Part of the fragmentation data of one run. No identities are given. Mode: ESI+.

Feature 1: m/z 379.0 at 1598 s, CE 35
peaks = [(311.0,999),(310.0,320)]

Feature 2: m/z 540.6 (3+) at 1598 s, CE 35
peaks = [(434.9,999),(637.4,998),(497.7,614),(524.2,494),(522.5,487),(727.8,431),(523.3,397),(362.9,359),(407.2,326),(459.9,270),(503.9,240),(492.3,224),(326.9,204),(376.4,195)]

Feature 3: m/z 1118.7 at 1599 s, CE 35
peaks = [(877.7,999),(477.0,933),(799.5,876),(1002.3,728),(486.2,415),(781.3,387),(1100.4,292)]

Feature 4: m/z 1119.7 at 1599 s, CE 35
peaks = [(587.6,999),(1075.6,940),(608.7,832),(900.4,372)]

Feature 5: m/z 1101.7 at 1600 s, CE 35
peaks = [(665.3,999),(1083.6,300),(647.3,298),(485.3,188),(1043.5,125),(607.3,81),(891.4,80),(339.1,58),(970.4,57),(486.2,53),(892.4,47),(504.3,43),(1073.5,42),(988.3,38)]

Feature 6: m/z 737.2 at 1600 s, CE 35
peaks = [(369.1,999),(207.1,703),(351.1,396),(565.1,364),(574.9,303),(355.2,267),(385.0,237),(403.2,203),(421.1,178),(583.2,175),(547.1,129),(719.1,96),(701.0,82),(680.5,68)]

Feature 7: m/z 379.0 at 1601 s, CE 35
peaks = [(311.0,999),(310.1,425)]

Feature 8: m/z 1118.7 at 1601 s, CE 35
peaks = [(1002.3,999),(894.2,856),(1102.4,703),(1100.5,506),(1091.9,479),(665.3,356),(956.0,260),(1037.1,223),(587.5,147),(500.4,110)]

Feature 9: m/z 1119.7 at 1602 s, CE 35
peaks = [(910.3,999),(1101.1,856),(1090.7,602),(1060.6,574),(583.1,516),(856.2,357),(1075.5,285)]

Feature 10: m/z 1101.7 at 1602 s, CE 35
peaks = [(665.3,999),(647.2,278),(1083.6,271),(485.3,184),(1043.4,148),(607.3,75),(486.3,73),(891.3,57),(339.2,54),(892.4,49),(970.6,46),(632.3,32),(391.2,32),(1073.6,32)]

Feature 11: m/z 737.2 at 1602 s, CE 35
peaks = [(369.0,999),(207.2,642),(351.2,481),(565.0,310),(385.1,299),(575.1,280),(421.1,264),(355.0,252),(403.2,232),(547.0,194),(583.1,177),(719.0,115),(366.9,112),(439.0,108)]

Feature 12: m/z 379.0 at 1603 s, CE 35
peaks = [(310.9,999),(310.0,325)]

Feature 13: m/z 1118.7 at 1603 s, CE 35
peaks = [(1056.6,999),(1065.6,484),(1058.2,404),(1075.6,183),(892.1,165)]

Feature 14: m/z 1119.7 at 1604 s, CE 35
peaks = [(1044.8,999),(795.4,747),(949.3,697),(731.5,607),(846.3,521),(1076.4,422),(1060.1,407),(1075.0,402),(668.6,343),(1037.2,342),(1091.9,237)]

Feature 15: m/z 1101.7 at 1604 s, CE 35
peaks = [(665.3,999),(647.3,306),(1083.6,295),(485.3,190),(1043.5,140),(607.2,105),(486.3,67),(891.4,67),(970.6,54),(892.4,53),(504.3,46),(339.2,40),(632.4,35),(1073.5,31)]

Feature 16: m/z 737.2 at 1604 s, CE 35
peaks = [(369.0,999),(207.2,467),(351.2,279),(574.8,216),(385.1,201),(583.2,198),(421.1,175),(355.2,160),(565.0,147),(403.1,137),(547.0,110),(700.9,83),(439.2,69),(315.0,58)]

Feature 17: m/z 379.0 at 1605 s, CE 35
peaks = [(311.0,999),(310.0,417)]

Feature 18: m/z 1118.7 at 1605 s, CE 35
peaks = [(982.5,999),(667.0,776),(1075.8,620),(372.3,376),(979.0,311),(1082.4,215)]

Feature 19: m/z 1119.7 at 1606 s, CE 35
peaks = [(942.1,999),(1101.9,684),(1092.5,546),(1009.7,470),(1060.2,469),(1076.3,430),(784.4,403),(437.4,396),(972.9,297),(779.1,127),(943.7,123)]

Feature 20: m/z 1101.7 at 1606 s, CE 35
peaks = [(665.3,999),(647.3,274),(1083.5,244),(485.3,190),(1043.4,189),(607.3,96),(891.4,72),(892.3,66),(970.4,55),(486.2,55),(504.3,55),(339.3,45),(391.4,34),(632.4,31)]

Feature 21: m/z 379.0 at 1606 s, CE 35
peaks = [(311.0,999),(310.0,290)]

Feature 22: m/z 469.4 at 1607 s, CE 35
peaks = [(451.4,999),(382.0,573),(449.8,305),(459.9,280),(384.1,245),(426.2,230),(323.2,226),(307.1,219),(284.4,200),(275.5,196),(340.3,179),(309.0,175),(414.4,160),(424.0,144)]

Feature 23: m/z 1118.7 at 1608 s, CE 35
peaks = [(894.0,999),(1116.5,690),(1000.0,629),(816.4,620),(978.6,333),(649.4,290)]

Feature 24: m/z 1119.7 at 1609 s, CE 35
peaks = [(1052.0,999),(1078.4,592),(506.7,567),(794.6,392),(615.8,391),(1008.6,294),(747.2,276),(779.5,270),(865.4,270),(983.2,165),(734.4,161),(1076.9,127),(1062.0,107),(878.4,84)]

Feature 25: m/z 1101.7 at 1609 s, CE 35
peaks = [(665.3,999),(1083.6,336),(647.4,319),(485.3,186),(1043.4,184),(607.3,92),(339.2,88),(891.4,80),(892.4,69),(486.2,69),(970.4,59),(504.4,59),(988.5,56),(1073.5,50)]

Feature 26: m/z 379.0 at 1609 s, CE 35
peaks = [(310.9,999),(310.1,409)]

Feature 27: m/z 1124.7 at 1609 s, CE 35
peaks = [(1066.6,999),(1065.6,852),(1106.7,231),(1105.7,208),(995.6,67),(994.5,56),(1096.7,42),(1095.6,34),(1038.6,34)]

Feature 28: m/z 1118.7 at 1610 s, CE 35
peaks = [(985.1,999),(572.8,256),(893.4,178),(667.8,103)]

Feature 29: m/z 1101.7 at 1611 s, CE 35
peaks = [(665.3,999),(647.4,299),(1083.6,272),(1043.5,165),(485.3,158),(486.3,96),(607.3,89),(892.3,81),(504.3,48),(891.4,42),(632.3,38),(970.4,37),(745.3,35),(988.5,33)]

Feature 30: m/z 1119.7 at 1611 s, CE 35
peaks = [(890.7,999),(1019.8,591),(1061.9,589),(1078.3,494),(1092.8,268),(913.1,252),(1101.9,212),(1091.9,171),(678.6,69),(841.2,61)]

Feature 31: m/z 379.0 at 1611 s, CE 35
peaks = [(311.0,999),(310.0,313)]

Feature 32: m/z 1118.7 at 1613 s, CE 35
peaks = [(1069.3,999),(1101.5,933),(1006.7,770),(668.2,492),(1045.6,394),(997.9,145)]

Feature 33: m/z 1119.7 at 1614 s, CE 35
peaks = [(895.1,999),(837.6,865),(795.3,806),(849.5,498),(777.2,464),(947.8,268),(842.4,227),(1059.0,126)]

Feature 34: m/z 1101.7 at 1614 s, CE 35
peaks = [(665.2,999),(1083.5,363),(647.3,246),(485.2,185),(1043.5,177),(486.1,101),(607.3,101),(891.4,92),(892.5,69),(504.3,63),(339.2,60),(970.4,40),(988.5,40),(632.2,36)]

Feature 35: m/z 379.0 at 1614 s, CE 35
peaks = [(311.0,999),(310.1,390)]

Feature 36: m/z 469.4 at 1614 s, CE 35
peaks = [(451.4,999),(313.2,798),(406.4,487),(446.8,484),(283.2,472),(420.2,452),(427.8,447),(339.5,420),(389.0,367),(391.7,332),(201.2,315),(452.3,315),(425.1,312),(410.9,307)]

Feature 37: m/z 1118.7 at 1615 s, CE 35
peaks = [(1086.6,999),(794.6,903),(978.7,568)]

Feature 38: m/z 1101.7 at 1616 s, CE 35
peaks = [(665.2,999),(647.3,364),(1083.6,292),(1043.5,205),(485.3,176),(607.2,108),(486.3,84),(891.4,77),(970.4,67),(339.1,58),(892.2,54),(1073.4,48),(598.3,45),(391.3,43)]

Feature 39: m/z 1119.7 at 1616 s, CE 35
peaks = [(543.4,999),(704.1,497),(1044.3,456),(795.5,398),(1091.8,213),(649.4,212)]

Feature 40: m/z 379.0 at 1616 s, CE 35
peaks = [(311.0,999),(310.0,320)]

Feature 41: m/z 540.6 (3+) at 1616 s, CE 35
peaks = [(736.6,999),(509.8,116),(491.4,83),(583.1,82),(525.9,70),(680.1,45)]

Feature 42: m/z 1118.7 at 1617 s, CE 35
peaks = [(1074.1,999),(1054.6,406),(519.1,378)]

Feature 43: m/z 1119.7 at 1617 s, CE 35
peaks = [(1006.4,999),(1081.0,952),(995.2,774),(1101.6,767),(1087.6,651),(988.7,595),(1061.7,539),(1062.7,403),(643.5,336),(893.9,275),(962.7,244),(1008.1,213),(945.3,168)]

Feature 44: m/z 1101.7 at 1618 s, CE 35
peaks = [(665.3,999),(647.2,300),(1083.7,277),(1043.4,196),(485.3,152),(607.2,99),(892.5,69),(891.3,66),(486.2,59),(339.2,56),(988.4,44),(745.3,41),(632.3,37),(970.6,37)]

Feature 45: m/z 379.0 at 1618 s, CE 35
peaks = [(311.0,999),(310.2,417)]

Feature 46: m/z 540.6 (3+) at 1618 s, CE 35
peaks = [(498.2,999),(398.1,932),(516.0,718),(463.5,615),(524.2,571),(375.3,513),(476.9,454),(363.2,351),(736.5,338),(450.5,270),(399.8,244),(462.1,236),(441.4,221),(268.2,185)]

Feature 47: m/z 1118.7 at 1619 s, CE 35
peaks = [(1101.1,999),(790.1,719),(699.8,606),(956.5,321),(759.4,287),(666.2,167)]

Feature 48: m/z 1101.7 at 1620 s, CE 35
peaks = [(665.4,999),(1083.6,298),(647.3,250),(485.2,160),(1043.3,158),(607.3,87),(486.2,69),(891.4,61),(514.3,60),(339.3,44),(892.3,42),(970.5,38),(988.4,36),(637.3,34)]

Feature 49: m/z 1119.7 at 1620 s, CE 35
peaks = [(763.8,999),(956.7,564),(890.7,535),(957.4,424),(1091.8,359),(979.2,253),(393.5,177),(669.5,165)]

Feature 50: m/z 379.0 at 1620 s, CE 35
peaks = [(311.0,999),(310.0,322)]

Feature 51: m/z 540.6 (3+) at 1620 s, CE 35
peaks = [(512.2,999),(427.2,813),(520.0,754),(736.3,729),(459.4,693),(936.7,630),(441.4,604),(365.4,566),(486.3,560),(475.2,530),(493.7,516),(279.3,445),(378.3,382),(418.4,381)]

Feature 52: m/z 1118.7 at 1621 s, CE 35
peaks = [(1100.7,999),(1002.1,889),(588.7,386),(1089.8,244)]

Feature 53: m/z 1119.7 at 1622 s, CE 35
peaks = [(1099.0,999),(610.5,322),(888.0,302),(1101.6,166),(1076.0,133),(957.8,74),(1006.6,63),(859.2,59)]

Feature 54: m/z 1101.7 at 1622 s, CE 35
peaks = [(665.3,999),(1083.7,349),(647.2,329),(485.2,222),(1043.5,213),(607.3,143),(486.2,84),(504.3,75),(970.5,62),(891.4,58),(892.3,56),(339.2,53),(391.2,46),(988.5,45)]

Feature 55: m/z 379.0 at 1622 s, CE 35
peaks = [(311.0,999),(310.0,286)]

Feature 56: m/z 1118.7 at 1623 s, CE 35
peaks = [(1102.4,999),(731.2,659),(1101.1,429),(675.2,266),(1031.4,241),(938.6,206),(1076.6,150),(872.5,145),(667.4,137),(1036.5,93),(654.8,85),(759.9,85)]

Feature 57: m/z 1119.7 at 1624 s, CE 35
peaks = [(1098.5,999),(1059.9,548),(680.4,377),(1052.0,206),(334.2,147),(1006.5,128),(1001.2,56),(1036.1,34)]

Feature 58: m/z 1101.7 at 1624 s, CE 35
peaks = [(665.3,999),(1083.5,310),(647.3,281),(1043.5,200),(485.3,198),(607.2,119),(891.4,67),(486.2,66),(970.4,47),(339.2,43),(504.3,43),(988.5,37),(514.3,36),(892.4,34)]

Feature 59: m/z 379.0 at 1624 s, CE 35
peaks = [(311.0,999),(309.9,356)]

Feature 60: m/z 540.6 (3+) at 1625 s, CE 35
peaks = [(522.3,999),(304.8,581),(525.7,580),(522.9,514),(443.5,430),(498.0,421),(671.5,337),(333.7,321),(425.5,295),(407.6,294),(423.5,291),(523.6,281),(483.5,215),(640.9,215)]

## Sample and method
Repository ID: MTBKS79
